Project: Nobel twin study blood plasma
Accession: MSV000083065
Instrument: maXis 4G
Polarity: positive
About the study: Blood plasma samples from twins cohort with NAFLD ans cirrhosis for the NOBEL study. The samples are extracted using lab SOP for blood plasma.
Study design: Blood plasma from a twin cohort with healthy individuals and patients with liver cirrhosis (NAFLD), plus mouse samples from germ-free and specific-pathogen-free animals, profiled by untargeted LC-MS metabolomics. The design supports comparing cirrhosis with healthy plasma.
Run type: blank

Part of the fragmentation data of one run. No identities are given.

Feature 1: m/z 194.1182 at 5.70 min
-----
82.9214[89];
105.0717[117];
117.9965[89];
122.9683[139];
135.0433[309];
136.0529[181];
142.9652[89];
152.9645[220];
170.9757[106];
172.0428[122];
175.9900[103];
177.0850[111];
188.0322[95];
194.1203[999]
-----

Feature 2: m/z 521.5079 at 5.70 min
-----
89.0571[129];
166.9504[127];
191.0610[155];
223.0615[107];
225.0436[155];
306.8647[129];
334.9382[121];
423.0655[110];
447.1349[113];
487.2950[129];
498.4886[540];
498.9913[129];
507.4988[999];
508.0073[270]
-----

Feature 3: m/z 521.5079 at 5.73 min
-----
98.9787[63];
193.0513[78];
291.9574[94];
305.2479[106];
395.4748[61];
426.0046[78];
451.5029[134];
455.1500[69];
471.0484[61];
490.0699[66];
498.4966[507];
499.0111[64];
507.5026[999];
508.4666[66]
-----

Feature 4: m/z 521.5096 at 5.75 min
-----
95.0151[176];
137.9930[180];
157.0845[168];
167.9691[201];
301.8830[168];
357.0882[164];
436.0225[164];
457.8395[180];
460.9388[184];
498.4960[631];
500.5074[217];
501.0054[180];
507.4944[999];
507.9934[164]
-----

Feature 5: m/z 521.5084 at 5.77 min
-----
196.9959[87];
250.9120[78];
296.9041[111];
344.6650[103];
396.2469[90];
419.0081[74];
420.8517[87];
476.5062[74];
491.1962[118];
498.4856[222];
507.4996[999];
507.9989[164];
508.4971[89];
518.5054[85]
-----

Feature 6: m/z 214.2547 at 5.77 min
-----
99.0465[64];
125.0956[75];
125.9847[66];
135.1202[95];
136.9325[64];
153.0209[75];
162.0058[62];
172.9236[62];
179.0712[66];
190.9552[68];
197.1923[114];
200.1198[66];
203.0197[77];
214.2526[999]
-----

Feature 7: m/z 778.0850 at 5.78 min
-----
127.0070[184];
153.0085[232];
215.9719[197];
225.9347[202];
331.0013[250];
561.9579[272];
668.1017[197];
687.1060[215];
694.0027[999];
736.0388[565];
737.0258[245];
738.1100[241];
772.9432[188];
778.0760[381]
-----

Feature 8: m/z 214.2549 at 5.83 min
-----
79.0519[79];
80.9949[97];
84.9605[172];
123.0820[114];
136.9366[84];
147.9617[101];
158.0553[103];
159.0358[101];
161.1305[86];
179.0785[79];
190.0811[110];
195.1383[95];
196.1428[79];
214.2543[999]
-----

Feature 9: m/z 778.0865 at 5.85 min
-----
230.9251[209];
290.0347[190];
335.9448[155];
355.9504[163];
392.1455[155];
418.0001[159];
429.1862[159];
430.1086[174];
489.1437[178];
501.4530[201];
603.9255[240];
647.4761[163];
693.9847[999];
736.0278[197]
-----

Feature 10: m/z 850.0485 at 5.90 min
-----
203.0233[27];
212.9154[29];
227.9265[29];
245.9346[38];
248.9162[35];
297.9442[26];
299.9250[38];
618.5742[26];
675.9832[29];
808.0010[999];
809.0103[113];
823.9854[26];
840.8709[36];
850.0558[213]
-----

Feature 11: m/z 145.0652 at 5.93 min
-----
80.9437[38];
84.9629[148];
85.0638[66];
86.0601[106];
102.9723[61];
104.0432[55];
109.1058[44];
114.0345[91];
125.9896[46];
126.9898[55];
132.0234[76];
133.9405[25];
143.0234[118];
145.0636[999]
-----

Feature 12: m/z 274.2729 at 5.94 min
-----
88.0752[106];
99.9841[108];
108.0925[93];
117.9988[100];
136.0215[93];
147.1759[103];
169.0548[116];
177.0348[116];
184.9938[118];
203.9749[126];
217.1149[95];
256.0614[111];
260.9735[95];
274.2765[999]
-----

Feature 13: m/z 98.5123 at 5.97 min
-----
82.0119[71];
82.9985[170];
84.0410[159];
87.0040[595];
88.0227[305];
96.0097[999];
96.0343[42]
-----

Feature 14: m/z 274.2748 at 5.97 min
-----
125.1361[149];
155.0113[109];
179.0354[116];
187.0105[127];
192.9718[109];
201.0693[116];
205.0105[145];
212.2457[120];
229.9388[120];
252.8906[120];
255.2542[120];
256.2516[109];
271.0702[116];
274.2759[999]
-----

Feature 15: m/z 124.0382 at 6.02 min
-----
79.0557[277];
84.0778[207];
93.0680[232];
95.0801[226];
110.0377[289];
116.9740[226];
124.0390[999]
-----

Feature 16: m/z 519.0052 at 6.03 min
-----
117.0523[170];
182.9595[174];
202.9843[174];
210.9273[276];
255.9258[166];
295.1278[183];
342.9240[217];
432.7880[191];
471.0924[217];
473.9753[208];
498.4920[497];
499.1062[179];
504.2855[166];
507.4989[999]
-----

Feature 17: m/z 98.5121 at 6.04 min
-----
77.9993[535];
80.9765[422];
86.9974[520];
88.0232[577];
90.0279[479];
93.0034[169];
96.0090[999];
97.0103[394]
-----

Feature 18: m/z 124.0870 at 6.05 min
-----
107.0606[115];
124.0888[999]
-----

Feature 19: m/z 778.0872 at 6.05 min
-----
207.0361[223];
329.1300[177];
351.9914[173];
354.8602[168];
416.9790[223];
542.9973[173];
550.4311[223];
627.0092[186];
645.0084[250];
648.5247[177];
663.5686[186];
693.9965[999];
736.0421[477];
774.9418[277]
-----

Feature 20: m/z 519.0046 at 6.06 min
-----
139.0326[156];
150.9732[118];
291.9874[134];
325.0522[144];
350.0051[166];
386.4739[137];
433.1914[121];
437.3974[156];
443.1740[188];
480.9053[166];
498.4924[600];
507.4197[147];
507.4966[999];
507.9896[121]
-----

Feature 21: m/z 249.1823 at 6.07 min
-----
85.0975[133];
120.0330[144];
123.1173[144];
139.0050[133];
198.0637[137];
208.9653[129];
209.0185[191];
210.0350[183];
221.0514[148];
228.0604[129];
228.9148[133];
231.0854[152];
234.0425[144];
249.1857[999]
-----

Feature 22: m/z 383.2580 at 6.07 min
-----
86.0967[104];
133.9714[126];
205.0851[118];
227.8448[123];
231.0216[115];
245.1089[102];
287.0713[176];
303.0391[110];
321.1273[102];
348.0388[112];
360.1839[104];
377.1331[104];
381.2430[102];
383.2587[999]
-----

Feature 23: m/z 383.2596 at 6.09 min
-----
103.0770[123];
112.9913[120];
164.9296[208];
186.9921[132];
263.1434[146];
271.0740[94];
287.1235[103];
294.1357[161];
304.1273[103];
325.1336[103];
340.0515[117];
341.0541[103];
365.2906[105];
383.2625[999]
-----

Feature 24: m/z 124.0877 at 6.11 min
-----
79.0549[82];
99.9499[61];
113.0348[82];
124.0863[999]
-----

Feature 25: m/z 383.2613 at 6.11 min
-----
97.1039[137];
131.0029[100];
199.0117[103];
204.0507[113];
221.0811[124];
233.0406[111];
235.0922[116];
249.1773[163];
259.0988[127];
327.0076[100];
347.1957[121];
361.1503[113];
374.0185[129];
383.2608[999]
-----

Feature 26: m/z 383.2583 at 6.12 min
-----
82.9453[102];
112.9387[93];
121.0613[120];
129.0528[86];
154.0346[100];
216.9101[117];
217.1220[106];
243.1481[95];
283.1232[93];
300.0014[93];
317.0954[95];
367.2652[104];
381.2534[162];
383.2590[999]
-----

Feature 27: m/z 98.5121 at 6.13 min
-----
77.9987[181];
85.0224[359];
88.0243[144];
88.0723[89];
96.0091[999]
-----

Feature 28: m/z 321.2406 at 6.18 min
-----
87.0529[137];
151.0221[149];
191.0149[94];
203.0578[91];
214.8773[97];
219.0857[97];
220.9196[104];
223.1190[113];
229.9994[155];
262.1414[122];
278.9567[113];
287.1710[152];
319.1964[100];
321.2407[999]
-----

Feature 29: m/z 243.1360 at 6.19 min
-----
125.0955[95];
158.9729[219];
172.9963[103];
185.9813[124];
197.0114[225];
200.9827[103];
205.0015[95];
207.1570[115];
207.9913[112];
209.1605[98];
227.1969[142];
234.9250[109];
237.1151[115];
243.1365[999]
-----

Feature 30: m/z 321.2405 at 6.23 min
-----
93.0683[91];
101.0595[103];
109.0999[106];
125.9956[89];
147.1214[84];
185.0437[111];
188.0011[121];
195.1420[91];
206.1077[84];
211.0543[118];
263.1919[86];
264.0615[106];
319.2236[426];
321.2427[999]
-----
